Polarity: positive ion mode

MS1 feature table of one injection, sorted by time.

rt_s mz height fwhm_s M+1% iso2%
238 739.968 5.1e3 6 - -
238 760.584 1.8e4 17 53 -
238 809.578 5.1e3 2 - -
238 832.336 3.1e3 6 - -
238 832.209 3.1e3 6 - -
238 659.662 3.0e3 2 - -
238 739.853 2.8e3 5 - -
238 709.575 2.6e3 2 - -
239 792.750 4.6e3 6 - -
239 949.119 3.1e3 2 - -
239 808.580 5.0e3 17 - -
239 842.665 4.6e3 4 - -
239 748.595 4.2e3 5 - -
239 747.376 4.1e3 2 - -
239 832.584 3.7e3 3 - -
239 892.058 3.5e3 3 - -
239 792.867 3.1e3 3 - -
240 907.388 4.6e3 2 - -
240 638.287 3.9e3 1 - -
240 690.547 3.3e3 3 - -
240 832.718 2.4e3 3 - -
240 702.443 1.5e4 2 - -
240 540.354 1.2e4 2 - -
240 522.342 8.2e3 2 - -
240 842.165 6.2e3 2 - -
240 703.581 4.0e3 11 - -
240 837.284 3.2e3 3 - -
241 992.586 6.0e3 3 - -
241 846.963 5.1e3 4 - -
241 992.711 4.7e3 2 - -
241 393.226 4.5e3 4 - -
241 367.143 5.3e3 15 - -
241 720.482 3.2e3 2 - -
241 762.598 3.1e3 2 - -
241 847.231 3.0e3 3 - -
242 803.291 8.1e3 15 - -
242 756.691 7.2e3 3 - -
242 723.519 4.5e3 2 - -
242 809.576 4.6e3 3 - -
242 732.451 1.3e4 2 36 -
242 512.197 1.1e4 17 - -
242 690.368 3.1e3 2 - -
243 841.675 6.5e3 4 - -
243 797.161 1.6e4 3 - -
243 792.628 3.9e3 4 - -
243 513.201 2.5e3 10 - -
243 891.002 6.2e3 7 - -
243 962.340 4.2e3 4 - -
243 274.090 4.1e3 9 - -
243 819.299 3.3e3 1 - -
243 800.323 2.7e3 2 - -
244 946.375 7.3e3 3 - -
244 992.712 4.0e3 3 - -
244 846.827 3.9e3 2 - -
244 757.357 1.6e4 4 - -
244 797.002 1.1e4 3 - -
244 748.650 3.5e3 2 - -
244 774.982 6.6e3 2 - -
244 842.497 2.8e3 3 - -
244 903.888 2.7e3 3 - -
245 804.289 2.9e3 2 - -
245 832.583 2.6e3 3 - -
245 857.817 2.5e3 2 - -
245 704.458 4.8e3 2 - -
245 724.423 1.1e4 2 - -
245 805.308 8.2e3 4 - -
245 805.061 6.8e3 3 - -
245 797.323 6.5e3 3 - -
245 508.326 2.9e3 1 - -
246 890.828 6.5e3 6 - -
246 726.440 4.8e3 2 63 -
246 678.181 2.7e3 3 - -
246 788.618 4.3e3 21 - -
246 804.810 4.3e3 3 - -
246 737.721 4.0e3 3 - -
246 893.052 2.6e3 3 - -
246 852.233 2.4e3 3 - -
246 804.276 3.4e3 2 - -
246 236.999 3.3e3 6 - -
247 658.702 5.8e3 2 - -
247 688.823 3.2e3 2 - -
247 808.574 3.1e3 6 - -
247 946.317 7.1e3 2 - -
247 794.221 5.1e3 3 - -
247 810.596 4.5e3 11 - -
248 296.117 2.8e3 2 - -
248 688.551 7.0e3 2 - -
248 946.500 3.4e3 2 - -
248 934.265 3.2e3 3 - -
248 231.910 3.0e3 4 - -
248 299.111 2.6e3 2 - -
248 542.367 1.2e4 4 30 -
248 741.455 1.0e4 4 - -
248 524.357 7.9e3 3 - -
248 561.385 6.1e3 2 - -
248 700.460 5.2e3 2 - -
248 933.952 4.2e3 3 - -
248 787.598 3.9e3 3 - -
248 884.790 2.6e3 3 - -
248 992.460 3.1e3 3 - -
249 933.833 5.9e3 2 - -
249 990.757 3.0e3 2 - -
249 841.447 7.7e3 4 - -
249 933.726 4.6e3 3 - -
249 990.059 3.8e3 3 - -
249 935.058 2.5e3 3 - -
249 946.375 4.4e3 3 - -
250 561.376 5.5e3 2 - -
250 723.187 5.5e3 2 - -
250 684.432 5.4e3 2 - -
250 722.475 5.2e3 4 - -
250 987.581 2.8e3 3 - -
250 500.322 9.0e3 2 26 -
250 698.446 8.5e3 2 - -
250 658.417 7.4e3 3 - -
250 716.730 6.1e3 1 - -
250 482.311 5.4e3 2 - -
250 377.706 3.7e3 2 - -
250 658.876 3.4e3 4 - -
250 991.700 2.3e3 2 - -
251 758.566 5.5e3 15 - -
251 992.713 2.5e3 1 - -
251 688.507 5.4e3 3 - -
251 761.595 2.9e3 8 - -
251 780.553 2.9e3 5 - -
252 721.483 4.3e3 2 - -
252 393.227 7.7e3 3 - -
252 274.093 2.9e3 6 - -
252 141.983 2.7e3 10 - -
252 255.010 2.5e3 10 - -
252 274.090 3.0e3 14 - -
253 798.891 3.3e3 2 - -
253 487.155 3.2e3 2 - -
253 946.315 3.6e3 3 - -
253 357.137 2.7e3 3 - -
253 266.174 7.6e3 3 - -
254 841.340 5.6e3 3 - -
254 781.562 2.8e3 3 - -
254 890.824 3.5e3 3 - -
254 739.200 2.9e3 2 - -
254 421.257 4.5e3 3 - -
254 831.553 4.3e3 3 - -
255 721.197 5.9e3 5 - -
255 784.581 2.7e3 5 - -
255 239.966 4.5e3 4 - -
255 798.214 3.9e3 4 - -
255 177.951 2.3e3 1 - -
256 946.136 4.6e3 4 - -
256 788.612 3.0e3 3 - -
256 929.218 1.0e4 3 - -
256 851.870 7.0e3 3 - -
256 929.404 6.3e3 4 - -
256 290.076 5.7e3 3 - -
256 236.999 3.9e3 8 - -
256 932.677 2.4e3 3 - -
257 479.143 1.6e4 3 18 105
257 702.444 7.2e3 3 41 -
257 797.164 5.1e3 3 - -
257 724.422 3.8e3 2 - -
257 544.349 2.6e3 1 - -
257 177.955 2.4e3 3 - -
257 946.317 3.6e3 3 - -
257 292.073 2.8e3 3 - -
257 759.217 2.5e3 3 - -
258 202.217 4.2e3 2 - -
258 758.574 5.1e3 2 - -
258 239.969 4.5e3 3 - -
258 113.963 1.2e4 104 - -
258 231.907 4.2e3 2 - -
259 797.216 3.4e3 4 - -
259 262.113 2.7e3 1 - -
259 273.955 2.5e3 10 - -
259 257.979 2.5e3 11 - -
260 379.244 2.9e3 2 - -
260 301.217 8.0e3 2 - -
260 319.227 5.5e3 2 - -
260 782.575 3.5e3 4 - -
260 411.207 2.3e3 2 - -
260 272.933 4.9e3 16 - -
260 757.356 4.6e3 5 - -
260 177.951 2.7e3 3 - -
260 759.567 2.6e3 3 - -
261 199.184 7.3e3 3 - -
261 797.056 4.3e3 4 - -
261 255.013 2.6e3 3 - -
261 309.090 4.2e3 2 - -
261 282.907 2.6e3 9 - -
261 774.849 2.4e3 3 - -
262 916.075 2.9e3 2 - -
262 716.730 1.4e4 1 - -
262 239.969 5.1e3 2 - -
262 797.161 4.1e3 2 - -
262 236.999 3.8e3 15 - -
262 890.767 3.5e3 3 - -
262 252.636 3.8e3 2 - -
262 754.409 2.8e3 2 - -
262 219.896 2.6e3 7 - -
263 430.295 4.7e3 2 - -
263 906.677 3.3e3 1 - -
263 890.648 2.3e3 3 - -
263 761.586 2.8e3 3 - -
263 141.958 3.4e3 14 - -
264 219.899 3.0e3 8 - -
264 946.321 2.7e3 2 - -
264 841.394 3.6e3 3 - -
264 255.010 2.5e3 22 - -
265 851.789 7.7e3 2 - -
265 218.151 2.8e3 15 - -
265 216.101 3.3e3 3 - -
265 780.551 3.0e3 4 - -
265 272.933 5.4e3 4 - -
265 239.969 4.9e3 3 - -
265 782.566 3.6e3 14 - -
265 299.200 4.6e3 2 - -
265 210.186 3.3e3 2 - -
266 375.214 1.5e4 3 19 -
266 317.211 5.0e3 2 - -
266 391.179 3.8e3 2 - -
266 335.222 3.2e3 2 - -
266 409.188 2.5e3 2 - -
266 760.588 5.8e3 15 - -
266 584.365 4.9e3 2 - -
267 728.394 2.8e3 8 - -
268 103.955 2.4e3 12 - -
268 873.670 6.3e3 8 - -
268 727.890 4.0e3 4 103 -
268 274.090 3.2e3 5 - -
268 841.339 2.9e3 3 - -
268 873.271 6.4e3 5 39 -
268 873.063 3.3e3 3 - -
269 873.472 7.4e3 6 - -
269 873.875 5.5e3 6 - -
269 728.063 4.6e3 8 58 -
269 874.081 3.9e3 6 - -
270 272.936 4.7e3 4 - -
270 239.966 4.8e3 4 - -
270 274.093 2.9e3 2 - -
271 198.940 1.4e4 1 - -
271 231.910 7.6e3 13 - -
271 273.956 6.7e3 1 - -
271 239.969 5.6e3 3 - -
272 375.215 4.6e3 3 - -
272 141.982 3.4e3 3 - -
272 126.994 2.7e3 2 - -
272 167.548 2.6e3 23 - -
272 90.526 3.2e3 19 - -
272 353.145 2.4e3 2 - -
272 851.937 3.1e3 4 - -
272 181.121 2.6e3 2 - -
272 761.594 2.3e3 5 - -
273 873.883 3.0e3 5 - -
274 557.221 1.2e4 3 27 -
274 257.975 2.4e3 5 - -
275 90.507 3.0e3 2 - -
275 938.393 3.4e3 3 - -
276 287.173 5.2e3 3 - -
276 265.193 2.4e3 2 - -
276 141.983 3.7e3 3 - -
276 780.550 2.5e3 7 - -
277 239.966 6.3e3 3 - -
277 627.534 3.3e3 27 - -
277 873.266 2.8e3 4 - -
277 316.249 8.6e3 2 - -
277 255.942 8.2e3 3 - -
277 301.075 5.3e3 6 - -
277 367.136 4.2e3 3 - -
278 236.999 3.8e3 4 - -
278 786.596 2.6e3 3 - -
278 969.149 3.4e3 5 - -
278 803.285 3.0e3 4 - -
279 700.462 1.6e4 2 38 -
279 542.368 9.2e3 2 - -
279 90.506 3.4e3 3 - -
279 250.177 5.2e3 7 - -
279 257.975 2.5e3 8 - -
280 256.954 2.6e3 3 - -
280 279.092 9.7e3 116 19 -
280 282.903 2.8e3 10 - -
280 873.680 2.4e3 2 - -
281 229.139 2.3e3 7 - -
281 237.002 3.5e3 2 - -
281 760.577 4.8e3 5 61 -
281 126.989 3.8e3 9 - -
282 271.184 7.5e3 2 - -
282 271.188 7.9e3 2 - -
282 282.907 3.0e3 3 - -
282 231.907 5.2e3 19 - -
282 345.107 2.8e3 2 - -
283 405.262 2.6e3 2 - -
283 784.580 2.4e3 5 - -
284 292.153 1.5e4 3 14 -
284 782.569 3.2e3 21 - -
284 627.530 2.7e3 5 - -
284 229.142 2.5e3 8 - -
284 760.585 4.9e3 30 - -
285 165.046 5.6e3 72 - -
285 494.317 1.2e4 2 32 -
285 177.953 3.1e3 26 - -
285 176.554 2.8e3 43 - -
285 255.013 2.5e3 4 - -
286 247.662 3.1e3 2 - -
286 239.966 6.5e3 9 - -
287 359.290 3.3e3 2 - -
287 282.907 3.1e3 2 - -
287 206.190 2.5e3 2 - -
288 369.106 1.4e4 3 19 -
288 126.989 4.0e3 18 - -
288 385.081 2.8e3 3 - -
288 219.896 3.3e3 16 - -
288 177.953 3.1e3 4 - -
289 282.907 3.2e3 3 - -
289 786.603 2.6e3 10 - -
289 218.974 2.4e3 2 - -
290 353.156 8.5e3 3 - -
290 355.265 4.1e3 3 - -
290 603.534 2.4e3 44 - -
291 219.899 3.2e3 4 - -
291 365.280 4.5e3 3 - -
292 282.903 3.5e3 4 - -
292 256.954 2.8e3 14 - -
292 177.949 2.8e3 3 - -
292 255.157 2.6e3 3 - -
292 240.232 2.5e3 3 - -
292 218.977 2.4e3 3 - -
293 188.917 2.3e3 24 - -
293 147.035 3.2e3 47 - -
293 350.141 2.9e3 2 - -
294 239.966 7.0e3 9 - -
294 171.137 3.0e3 2 - -
294 256.266 2.7e3 2 - -
294 414.301 9.8e3 3 24 -
294 790.559 2.6e3 16 - -
294 342.263 2.7e3 4 - -
295 301.284 2.5e3 3 - -
295 229.142 2.6e3 4 - -
295 761.589 2.4e3 13 - -
295 257.979 3.2e3 3 - -
296 318.298 2.8e3 2 - -
296 784.581 2.6e3 37 - -
296 218.974 2.4e3 5 - -
296 255.013 2.3e3 3 - -
297 344.218 5.4e3 3 - -
297 273.955 3.0e3 6 - -
298 229.139 2.5e3 9 - -
298 255.010 2.7e3 18 - -
298 225.911 3.2e3 33 - -
298 357.084 2.4e3 3 - -
299 288.291 1.1e4 3 - -
299 614.182 5.1e3 4 - -
299 215.092 4.5e3 36 - -
299 385.308 4.0e3 3 - -
300 278.027 2.4e3 24 - -
301 184.002 1.1e4 100 - -
301 272.933 7.4e3 33 - -
301 129.979 3.5e3 43 - -
301 290.944 3.3e3 88 - -
301 169.044 2.8e3 93 - -
301 169.977 2.5e3 14 - -
301 255.942 9.7e3 3 - -
301 177.952 3.3e3 15 - -
301 273.955 3.0e3 14 - -
302 272.257 9.0e3 3 - -
302 254.246 5.9e3 3 - -
302 249.915 2.4e3 3 - -
302 260.238 3.0e3 3 - -
304 160.986 6.1e3 125 - -
304 229.142 2.7e3 2 - -
305 126.993 4.2e3 5 - -
305 790.555 2.5e3 13 43 -
305 257.975 3.1e3 11 - -
305 443.232 2.9e3 3 - -
306 112.006 2.4e3 67 - -
306 282.907 3.4e3 13 - -
306 128.950 1.3e4 128 - -
306 318.105 6.5e3 3 - -
306 215.158 1.9e4 3 - -
306 491.228 1.3e4 2 26 65
306 537.204 7.9e3 2 - -
306 320.102 3.4e3 3 - -
307 535.204 7.2e3 3 - -
307 218.974 2.4e3 29 - -
308 208.943 5.7e3 113 - -
308 249.918 2.3e3 5 - -
309 790.552 2.4e3 3 - -
309 254.249 9.0e3 2 - -
309 214.252 1.0e4 3 15 -
309 158.960 9.2e3 108 - -
309 348.989 5.4e3 4 - -
310 350.986 4.8e3 5 - -
310 251.000 2.7e3 4 - -
310 327.008 2.7e3 4 - -
311 128.019 7.8e3 109 - -
311 255.945 1.0e4 5 - -
311 327.178 4.7e3 3 - -
311 255.942 1.1e4 11 - -
311 419.239 5.1e3 2 - -
311 219.896 3.6e3 59 - -
312 256.299 6.3e3 3 - -
312 289.104 3.0e3 3 - -
312 288.287 6.4e3 3 - -
